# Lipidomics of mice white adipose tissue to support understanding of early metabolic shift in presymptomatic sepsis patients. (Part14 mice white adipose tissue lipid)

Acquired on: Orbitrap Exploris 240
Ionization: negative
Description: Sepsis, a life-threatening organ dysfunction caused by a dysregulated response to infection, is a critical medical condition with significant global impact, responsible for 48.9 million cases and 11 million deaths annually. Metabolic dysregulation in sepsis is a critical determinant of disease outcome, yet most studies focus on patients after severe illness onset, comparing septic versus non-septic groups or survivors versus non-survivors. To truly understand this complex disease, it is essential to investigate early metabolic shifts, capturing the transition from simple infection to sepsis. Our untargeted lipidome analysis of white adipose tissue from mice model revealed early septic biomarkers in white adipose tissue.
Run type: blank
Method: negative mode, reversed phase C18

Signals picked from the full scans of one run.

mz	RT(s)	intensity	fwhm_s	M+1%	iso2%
515.114	1122	3.4e4	10	-	-
620.810	1122	2.7e4	19	-	-
636.214	1122	2.5e4	8	-	-
248.922	1122	2.3e4	13	-	-
667.857	1122	2.8e4	31	-	-
230.843	1122	2.6e4	42	-	-
721.802	1122	2.5e4	20	-	-
313.164	1123	2.6e4	3	-	-
520.872	1123	2.6e4	22	-	-
385.953	1123	2.3e4	18	-	-
381.868	1124	2.9e4	36	-	-
500.141	1124	2.7e4	23	-	-
523.850	1124	2.5e4	16	-	-
365.885	1124	2.3e4	8	-	-
592.854	1124	2.5e4	20	-	-
554.890	1124	2.2e4	6	-	-
418.915	1125	2.8e4	18	-	-
569.846	1125	2.8e4	16	-	-
383.865	1126	2.5e4	8	-	-
203.060	1126	2.5e4	6	-	-
453.925	1126	2.4e4	18	-	-
424.178	1126	2.4e4	7	-	-
515.133	1126	2.2e4	11	-	-
638.824	1127	2.7e4	22	-	-
449.855	1127	2.5e4	31	-	-
408.886	1127	2.5e4	28	-	-
769.796	1127	2.3e4	4	-	-
634.890	1127	2.3e4	17	-	-
358.860	1127	2.3e4	18	-	-
660.840	1128	3.2e4	24	-	-
387.875	1128	2.6e4	25	-	-
475.858	1128	2.5e4	16	-	-
506.132	1128	3.0e4	39	-	-
342.007	1128	2.5e4	13	-	-
331.979	1129	2.8e4	34	-	-
611.832	1129	2.7e4	10	-	-
337.205	1129	2.7e4	34	-	-
252.996	1129	2.3e4	10	-	-
384.896	1130	4.1e4	30	-	-
262.892	1130	2.2e4	7	-	-
